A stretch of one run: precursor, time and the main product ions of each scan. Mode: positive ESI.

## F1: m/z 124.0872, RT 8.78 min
{123.0897, 16};{124.0340, 21};{124.0882, 100}

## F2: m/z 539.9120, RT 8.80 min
{85.1023, 34};{99.0792, 53};{115.1139, 55};{117.0901, 73};{135.0986, 66};{173.1542, 100};{174.1665, 39};{175.1307, 40};{187.1092, 38};{229.0510, 41};{231.2020, 42};{232.2088, 41};{233.1745, 59};{234.1911, 44};{243.1740, 38};{261.2065, 41};{261.2289, 41};{269.7139, 49};{344.9274, 55};{471.4336, 38};{486.3282, 39};{504.3835, 39}

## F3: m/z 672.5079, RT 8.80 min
{88.0505, 29};{89.0597, 64};{115.0845, 27};{119.0701, 39};{131.0695, 54};{137.0907, 40};{161.1144, 32};{169.2176, 32};{184.8915, 63};{235.1535, 29};{246.1809, 34};{249.1749, 34};{281.1357, 33};{284.2440, 29};{284.8409, 37};{289.1989, 27};{295.2169, 29};{340.2728, 29};{452.8109, 31};{572.3896, 29};{664.0182, 31};{672.5046, 100}

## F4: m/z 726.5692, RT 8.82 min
{89.0589, 28};{103.0803, 32};{133.0837, 25};{227.1998, 72};{228.2005, 100};{252.2628, 26};{265.1604, 26};{313.2841, 25};{341.3924, 25};{456.7028, 28};{463.3371, 29};{470.7090, 25};{490.0268, 63};{523.4138, 27};{557.3939, 27};{717.9943, 28};{719.1186, 28};{723.5221, 46};{723.5812, 80};{724.5225, 30};{724.8447, 36};{726.5721, 51}

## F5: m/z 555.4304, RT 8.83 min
{101.0599, 38};{111.1249, 43};{129.0925, 44};{131.1072, 75};{133.0855, 46};{147.1018, 60};{153.1683, 38};{153.8702, 43};{165.1617, 39};{205.1390, 59};{283.1861, 42};{300.9280, 39};{301.1453, 39};{421.7837, 38};{467.3724, 39};{535.4553, 43};{539.4143, 44};{545.9036, 44};{548.8709, 38};{553.3837, 100};{553.8891, 64};{555.4280, 82}

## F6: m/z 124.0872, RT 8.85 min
{104.9436, 15};{124.0874, 100}

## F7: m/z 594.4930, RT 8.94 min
{117.0935, 10};{121.1047, 13};{134.0885, 14};{195.1030, 12};{227.2011, 100};{228.2039, 18};{239.1485, 12};{256.2408, 12};{259.1543, 18};{324.9383, 13};{340.7975, 10};{346.7870, 12};{365.1902, 10};{388.8486, 10};{470.3638, 11};{489.2084, 11};{551.6826, 11};{558.3703, 11};{591.4219, 23};{591.5084, 10};{592.4911, 65};{594.4951, 69}

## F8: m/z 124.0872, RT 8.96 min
{99.7631, 20};{124.0873, 100}

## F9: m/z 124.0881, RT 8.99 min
{123.9649, 12};{124.0398, 30};{124.0878, 100}

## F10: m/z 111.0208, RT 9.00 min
{88.0003, 70};{97.0066, 58};{98.0097, 100};{100.0120, 73};{106.0133, 76};{109.0040, 18};{109.0496, 68}

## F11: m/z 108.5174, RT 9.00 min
{96.4162, 21};{99.5111, 40};{108.5177, 100}

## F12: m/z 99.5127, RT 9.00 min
{79.9988, 46};{88.0059, 27};{99.5131, 100}

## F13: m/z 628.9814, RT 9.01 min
{87.0648, 71};{95.0799, 55};{97.1124, 52};{103.0757, 71};{117.0887, 79};{133.0869, 53};{147.0987, 57};{171.1055, 62};{177.1068, 55};{249.1657, 59};{255.2110, 54};{278.2270, 65};{330.2997, 56};{343.8910, 59};{346.2544, 55};{351.7656, 76};{434.8376, 53};{473.3696, 53};{611.4293, 100};{622.4451, 58};{622.9858, 52};{626.4863, 74}

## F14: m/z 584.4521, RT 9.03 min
{85.1032, 25};{127.1461, 42};{161.1170, 43};{213.2222, 24};{215.1436, 26};{228.2095, 27};{231.1983, 26};{256.1963, 26};{271.2089, 29};{271.2613, 40};{281.2458, 24};{282.1867, 23};{283.1760, 25};{299.2372, 25};{300.7245, 27};{319.7703, 31};{325.2251, 24};{333.7843, 28};{419.7530, 24};{581.9098, 26};{582.4014, 100};{582.9055, 77}

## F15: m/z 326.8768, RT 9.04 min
{90.9780, 39};{127.1103, 27};{132.9951, 25};{156.0578, 48};{158.9654, 100};{163.1445, 35};{182.8914, 34};{184.8889, 35};{190.8999, 27};{233.8963, 24};{240.9195, 21};{243.1865, 32};{246.9520, 19};{262.8928, 35};{263.8865, 17};{279.9072, 26};{284.9149, 25};{300.8866, 28};{311.1940, 25};{325.2323, 30}

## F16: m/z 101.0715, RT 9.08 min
{100.1169, 59};{101.0708, 100}

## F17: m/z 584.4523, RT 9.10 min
{103.0762, 100};{113.1372, 48};{115.1229, 50};{117.0885, 52};{127.1640, 69};{161.1313, 66};{227.2375, 47};{233.0821, 49};{278.2135, 49};{282.8903, 51};{297.7552, 60};{309.2437, 64};{317.3009, 49};{348.7852, 56};{399.8147, 58};{403.3721, 48};{407.3665, 49};{446.8032, 48};{513.3702, 53};{582.3985, 56};{582.4688, 69};{584.4457, 68}

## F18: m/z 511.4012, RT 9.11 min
{83.0843, 69};{107.9686, 59};{140.0674, 66};{174.9361, 89};{177.0882, 66};{183.2087, 60};{186.9407, 77};{191.1288, 67};{203.0516, 60};{216.9210, 100};{242.9292, 67};{250.1769, 69};{291.2750, 66};{324.1683, 58};{343.1797, 64};{384.2329, 60};{389.2564, 70};{433.2676, 59};{442.2891, 59};{471.1006, 70};{475.3696, 84};{493.4208, 59}

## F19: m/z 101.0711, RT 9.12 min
{82.9358, 20};{101.0705, 100}

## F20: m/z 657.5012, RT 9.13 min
{109.1015, 36};{131.1082, 40};{174.9362, 41};{205.1077, 37};{209.1474, 41};{226.9551, 68};{228.1285, 41};{267.1711, 37};{272.8351, 41};{339.2839, 100};{340.2993, 34};{341.8002, 46};{391.3499, 36};{421.8227, 39};{603.5298, 68};{615.1312, 36};{617.2531, 37};{619.4429, 42};{649.7833, 41};{651.4645, 52};{654.5198, 51};{655.8071, 42}

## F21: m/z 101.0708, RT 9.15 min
{82.9376, 39};{101.0703, 100}

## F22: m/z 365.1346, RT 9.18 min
{107.9707, 42};{151.0977, 16};{184.8901, 100};{185.8850, 34};{207.0968, 32};{226.9522, 57};{231.0865, 42};{238.9211, 40};{242.8487, 28};{252.8884, 26};{270.8882, 22};{296.8589, 29};{321.2366, 22};{329.7254, 27};{338.8956, 39};{339.8221, 40};{347.2945, 25};{348.3103, 38};{349.2533, 40};{365.1322, 88}

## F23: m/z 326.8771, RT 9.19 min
{88.9969, 44};{90.9764, 100};{101.8648, 27};{107.9665, 30};{158.9598, 57};{176.9718, 38};{194.8671, 27};{208.9144, 31};{228.1464, 17};{238.8799, 18};{251.9061, 37};{266.2587, 29};{268.9644, 30};{272.2476, 32};{281.8995, 26};{282.8482, 35};{284.9081, 21};{291.6890, 13};{304.2961, 29};{304.9101, 30};{325.2823, 18};{325.3218, 23}

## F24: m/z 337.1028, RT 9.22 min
{96.9204, 40};{109.0661, 30};{190.9052, 36};{200.8648, 31};{221.1209, 53};{257.0176, 32};{299.1543, 4};{314.0829, 47};{319.2867, 51};{320.2821, 24};{321.2255, 40};{335.1982, 31};{335.2383, 30};{337.1037, 100}

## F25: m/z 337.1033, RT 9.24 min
{113.0631, 44};{114.0949, 35};{219.0682, 19};{240.2716, 46};{242.8453, 25};{256.2564, 46};{275.1447, 29};{319.2866, 26};{320.1041, 17};{337.1023, 100}

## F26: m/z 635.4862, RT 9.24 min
{81.0690, 54};{115.0758, 55};{116.0910, 77};{118.0958, 60};{173.1557, 67};{177.1065, 70};{213.2348, 61};{214.1909, 70};{283.2627, 100};{294.2338, 57};{298.9823, 51};{304.2542, 54};{355.7807, 55};{362.9330, 51};{372.2976, 53};{535.4057, 54};{544.6587, 63};{594.4952, 55};{627.4775, 62};{627.9811, 54};{632.6026, 51};{635.4891, 85}

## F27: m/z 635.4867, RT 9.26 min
{87.0608, 36};{99.0810, 36};{101.0756, 43};{113.1358, 38};{115.1114, 72};{116.1166, 45};{173.1524, 100};{174.1566, 36};{175.1357, 34};{241.1968, 66};{269.7184, 66};{278.2197, 33};{284.2771, 64};{289.1511, 33};{299.2366, 34};{327.7532, 62};{328.2897, 38};{352.2645, 35};{413.3701, 41};{626.9769, 36};{627.9659, 34};{635.4841, 62}

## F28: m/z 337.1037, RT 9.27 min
{133.0934, 21};{184.8940, 26};{190.9023, 16};{191.8951, 19};{203.0286, 18};{208.9084, 22};{217.8928, 22};{221.0055, 18};{256.2658, 26};{266.1416, 13};{269.1922, 15};{280.1462, 23};{294.2029, 23};{302.8409, 19};{308.1569, 13};{335.2598, 25};{337.1056, 100}

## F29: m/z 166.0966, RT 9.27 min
{124.0872, 100};{125.0832, 50};{148.0982, 54}

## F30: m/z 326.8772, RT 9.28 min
{90.9759, 100};{132.9858, 38};{134.9969, 22};{158.0681, 37};{158.9644, 65};{176.9637, 12};{184.8887, 25};{191.8897, 10};{223.8637, 34};{230.0780, 36};{233.1548, 30};{261.8911, 33};{280.9156, 35};{282.8413, 22};{298.0311, 28};{298.8072, 37};{309.2329, 34};{309.2679, 12};{310.2231, 24};{325.2929, 18}

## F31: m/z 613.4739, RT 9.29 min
{87.0776, 50};{89.0616, 62};{101.0618, 51};{107.0842, 60};{113.1287, 56};{213.1652, 70};{251.1713, 68};{282.2900, 56};{284.8240, 61};{287.0897, 54};{293.1778, 62};{373.7375, 66};{418.2510, 66};{444.7295, 60};{460.3461, 64};{480.3770, 71};{605.9501, 51};{609.3902, 56};{610.5341, 56};{611.4079, 57};{611.9217, 84};{613.4681, 100}

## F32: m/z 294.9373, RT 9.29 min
{90.9765, 100};{158.9591, 66};{158.9817, 28};{159.1120, 27};{179.1096, 33};{193.1061, 31};{193.1503, 25};{226.9491, 68};{250.8752, 44};{252.8691, 19};{277.1698, 26}

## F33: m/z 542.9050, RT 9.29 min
{80.9509, 47};{85.0729, 56};{88.9800, 57};{90.9769, 100};{117.0892, 46};{147.1009, 49};{151.0742, 76};{169.1917, 50};{184.8900, 59};{191.1305, 59};{211.0835, 57};{223.1505, 53};{249.1935, 84};{271.2660, 49};{306.8883, 56};{307.2331, 62};{328.2071, 63};{356.7151, 47};{366.7949, 56};{524.2139, 59};{540.4009, 51};{540.4413, 47}

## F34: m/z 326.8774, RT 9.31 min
{90.9789, 56};{114.0908, 11};{158.9650, 100};{162.9060, 19};{177.0751, 24};{178.0923, 29};{191.0566, 21};{204.8630, 20};{256.1169, 16};{261.8915, 25};{262.9090, 28};{279.8974, 13};{325.2038, 16}

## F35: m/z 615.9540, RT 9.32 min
{101.0639, 51};{103.0781, 86};{119.1005, 49};{133.0885, 52};{158.9669, 50};{161.1120, 50};{177.1465, 48};{189.1544, 48};{197.1327, 51};{227.1568, 58};{231.1923, 53};{259.1609, 50};{285.2849, 52};{315.2259, 52};{348.9340, 53};{428.3044, 63};{450.7368, 49};{479.3701, 100};{608.4275, 49};{613.4758, 62};{613.9684, 52};{615.9481, 53}

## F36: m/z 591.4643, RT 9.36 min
{113.1334, 49};{130.1631, 57};{175.1387, 65};{201.1836, 57};{216.9319, 52};{226.9514, 100};{257.2475, 49};{280.2333, 51};{285.2775, 52};{298.9553, 52};{310.2970, 47};{315.2894, 45};{350.7596, 47};{355.7962, 54};{359.2694, 48};{362.2220, 54};{479.7488, 47};{525.3166, 51};{585.4447, 76};{588.4818, 51};{588.5493, 71};{589.3959, 47}

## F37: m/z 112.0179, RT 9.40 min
{98.0098, 75};{99.5132, 90};{100.0116, 100};{108.5169, 85};{109.5235, 16};{109.5818, 50};{109.7338, 37}

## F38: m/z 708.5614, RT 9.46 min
{118.0939, 9};{147.1012, 6};{169.1972, 5};{191.1281, 6};{205.1364, 5};{226.9464, 6};{227.2005, 100};{228.2044, 15};{249.1470, 6};{255.2284, 15};{256.2393, 7};{261.1265, 6};{269.2550, 12};{283.2625, 13};{306.8994, 7};{323.2460, 7};{343.1065, 5};{457.9233, 5};{458.3403, 6};{523.3233, 6};{706.6166, 7};{708.5644, 45}

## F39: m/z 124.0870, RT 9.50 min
{123.0905, 10};{123.9661, 12};{124.0380, 13};{124.0872, 100}

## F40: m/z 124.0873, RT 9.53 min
{108.0616, 12};{124.0876, 100}

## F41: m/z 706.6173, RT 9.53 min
{108.0905, 34};{135.0825, 34};{164.9267, 27};{175.1387, 28};{175.1755, 36};{226.2318, 28};{253.2172, 26};{255.2323, 100};{256.2365, 30};{266.8820, 26};{283.2589, 74};{284.2642, 24};{284.8108, 23};{298.1961, 25};{318.8112, 25};{321.2472, 28};{324.8524, 26};{383.1777, 28};{470.7865, 24};{655.4354, 33};{700.9604, 27};{706.6174, 41}

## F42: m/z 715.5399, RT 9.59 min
{117.0916, 37};{128.1480, 36};{131.1038, 36};{133.0857, 41};{147.1060, 48};{226.9521, 38};{227.2378, 36};{262.1974, 48};{284.8145, 37};{320.2686, 40};{388.0147, 39};{424.7780, 39};{439.9725, 44};{480.0759, 42};{490.2957, 37};{568.3599, 39};{578.8436, 45};{651.9293, 37};{652.4573, 50};{686.1093, 48};{696.4475, 37};{715.5345, 100}

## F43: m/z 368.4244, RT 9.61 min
{140.9817, 16};{184.8902, 13};{198.8696, 12};{212.9042, 14};{216.9288, 28};{223.2219, 2};{252.8756, 13};{253.7172, 18};{253.8738, 15};{282.9719, 21};{320.8731, 12};{324.8021, 13};{327.8869, 12};{335.7264, 18};{341.6971, 2};{366.3042, 20};{366.3688, 8};{368.4244, 100}

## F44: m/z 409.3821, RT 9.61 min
{80.9438, 49};{90.9883, 49};{107.9665, 48};{123.1147, 41};{135.1172, 37};{172.1184, 100};{177.1622, 34};{191.0591, 33};{205.1959, 41};{240.9040, 24};{242.9137, 29};{252.8756, 29};{258.1185, 42};{287.2347, 28};{314.2910, 33};{342.7747, 22};{353.3143, 31};{364.3174, 38};{364.8674, 42};{391.3418, 35};{394.2613, 31};{407.3403, 46}

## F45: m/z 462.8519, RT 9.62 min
{85.1024, 33};{90.9771, 46};{92.9846, 43};{127.1440, 39};{132.9975, 44};{142.1835, 58};{149.0169, 38};{158.9656, 100};{172.1160, 37};{184.8850, 33};{226.9454, 80};{242.9202, 33};{253.0119, 38};{275.1189, 42};{294.9441, 39};{337.1050, 49};{352.8030, 40};{398.8458, 40};{421.1555, 39};{443.1805, 33};{460.3000, 50};{461.2772, 38}

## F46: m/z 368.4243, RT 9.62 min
{101.0639, 17};{158.9619, 22};{161.1323, 12};{184.8864, 32};{185.8987, 21};{252.8744, 11};{279.0965, 16};{285.0057, 11};{296.1402, 13};{298.8489, 18};{320.8699, 10};{320.8984, 16};{324.3369, 14};{342.0431, 21};{347.9285, 18};{366.1448, 22};{366.4035, 16};{368.4253, 100}

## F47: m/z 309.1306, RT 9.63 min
{125.9789, 26};{175.8762, 14};{184.8864, 17};{209.0728, 38};{252.8253, 22};{256.8620, 24};{276.2147, 41};{291.2515, 31};{292.1852, 28};{293.0320, 25};{307.1605, 20};{309.1260, 100}

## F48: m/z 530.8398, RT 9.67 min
{133.0833, 43};{142.9406, 33};{158.9651, 63};{199.1727, 34};{220.9677, 33};{226.9518, 100};{232.9064, 46};{237.0506, 42};{255.2301, 40};{258.8187, 38};{270.2397, 37};{364.9210, 33};{379.8427, 42};{392.7593, 33};{393.0351, 33};{396.9267, 31};{397.9253, 37};{485.3342, 43};{485.4350, 40};{491.9344, 33};{528.3969, 33};{528.5386, 32}

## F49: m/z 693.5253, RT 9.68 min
{87.0803, 43};{117.0958, 57};{173.1517, 58};{175.1336, 70};{182.1208, 47};{209.0670, 49};{227.2348, 43};{251.1882, 48};{262.2069, 43};{271.2714, 46};{282.2137, 48};{283.2633, 100};{312.2226, 50};{319.7350, 49};{330.2276, 47};{350.9199, 58};{359.9519, 52};{567.3175, 47};{609.9313, 45};{685.5167, 42};{690.5213, 43};{693.5236, 69}

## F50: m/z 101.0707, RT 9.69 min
{100.1111, 26};{101.0720, 100}

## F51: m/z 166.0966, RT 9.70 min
{123.8639, 5};{124.0847, 100};{124.1428, 21};{125.0879, 45};{146.0064, 33};{148.0905, 60};{166.0951, 100}

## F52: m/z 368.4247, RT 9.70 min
{132.9886, 16};{158.9622, 15};{184.8903, 13};{185.8827, 16};{186.8869, 10};{200.8514, 13};{230.8665, 10};{243.9503, 18};{284.9021, 6};{296.6815, 2};{320.8812, 13};{322.7927, 11};{343.9876, 17};{349.3358, 14};{366.1315, 16};{366.3356, 11};{368.4259, 100}

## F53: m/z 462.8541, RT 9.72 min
{80.9441, 16};{90.9829, 20};{98.0670, 18};{158.9644, 36};{159.9638, 14};{206.9114, 20};{207.1259, 16};{226.9513, 100};{289.2031, 22};{293.0154, 23};{293.0630, 19};{294.9344, 18};{296.8698, 18};{314.9830, 24};{331.0559, 23};{347.7697, 18};{352.8036, 17};{395.0127, 14};{429.8164, 21};{435.2655, 18};{444.1820, 21};{448.4025, 17}

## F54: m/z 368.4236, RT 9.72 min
{90.9753, 21};{163.9024, 16};{184.8867, 19};{201.0064, 22};{202.8992, 22};{215.1004, 14};{223.0978, 26};{226.8667, 14};{251.1060, 11};{252.8821, 27};{258.8351, 16};{290.1809, 2};{298.9147, 15};{312.3285, 14};{320.8631, 16};{321.8683, 32};{366.1378, 19};{368.4272, 100}

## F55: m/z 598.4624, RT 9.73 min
{85.0997, 51};{90.9772, 59};{113.1270, 54};{123.1216, 58};{133.0836, 57};{184.8840, 59};{213.2240, 59};{226.9513, 100};{227.2321, 53};{236.9255, 51};{285.1841, 52};{311.2929, 54};{362.9370, 94};{365.1153, 55};{387.2481, 51};{396.2661, 50};{429.8618, 64};{460.7615, 52};{465.1842, 55};{465.3772, 58};{590.9934, 55};{598.4587, 74}

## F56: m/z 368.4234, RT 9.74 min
{107.9677, 12};{118.9683, 10};{147.9971, 9};{184.8864, 19};{242.9233, 10};{244.8916, 8};{254.8556, 5};{268.8604, 8};{285.8084, 13};{298.8593, 9};{300.8593, 8};{306.8158, 8};{320.8618, 22};{322.7815, 7};{322.8065, 13};{324.8061, 10};{351.2440, 7};{352.9039, 14};{365.8786, 10};{366.1981, 9};{366.9174, 13};{368.4233, 100}

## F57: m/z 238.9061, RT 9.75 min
{90.9780, 100};{116.0377, 45};{202.8876, 25}

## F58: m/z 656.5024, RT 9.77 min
{117.0882, 80};{173.1530, 80};{184.8864, 76};{199.1362, 73};{203.0433, 80};{213.1046, 76};{277.2332, 72};{298.7390, 72};{302.8279, 83};{320.8593, 83};{330.8058, 75};{362.9376, 80};{395.3756, 77};{413.2621, 77};{417.2320, 83};{420.8741, 97};{422.8789, 75};{491.7095, 80};{550.3719, 94};{567.6631, 82};{588.6895, 80};{656.5020, 100}

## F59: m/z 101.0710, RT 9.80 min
{101.0710, 100}

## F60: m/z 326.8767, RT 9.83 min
{90.9770, 100};{91.0301, 4};{95.0877, 18};{107.9667, 15};{132.9883, 14};{158.9656, 58};{176.9825, 21};{186.2159, 16};{191.0236, 6};{191.0923, 22};{233.9025, 19};{260.9562, 15};{263.8899, 28};{282.8151, 20};{282.8402, 22}

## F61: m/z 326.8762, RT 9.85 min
{90.9785, 68};{110.1506, 34};{123.9345, 31};{145.1068, 34};{158.9620, 100};{164.9192, 31};{176.9746, 40};{186.8811, 25};{191.0484, 25};{193.8834, 36};{218.0225, 23};{230.8812, 38};{242.8551, 48};{260.9337, 55};{261.0911, 22};{280.9061, 25};{285.9193, 30};{325.1286, 18};{325.2382, 29}

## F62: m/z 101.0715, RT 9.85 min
{100.5101, 15};{100.5909, 12};{100.7285, 8};{100.7744, 15};{101.0710, 100}

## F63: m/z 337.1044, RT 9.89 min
{125.0924, 27};{132.9833, 29};{151.0990, 24};{185.8878, 32};{188.7883, 12};{190.9000, 17};{200.8632, 32};{208.9061, 25};{209.0871, 27};{257.8921, 25};{268.0982, 21};{270.9440, 21};{337.1005, 100}

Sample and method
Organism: Homo sapiens
Mass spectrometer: maXis
Material: skin swab, Arm
Treatment: personal products resumed
Time: week 9
Clinical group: healthy
Method: C18 positive ESI, maXis Q-TOF
Project: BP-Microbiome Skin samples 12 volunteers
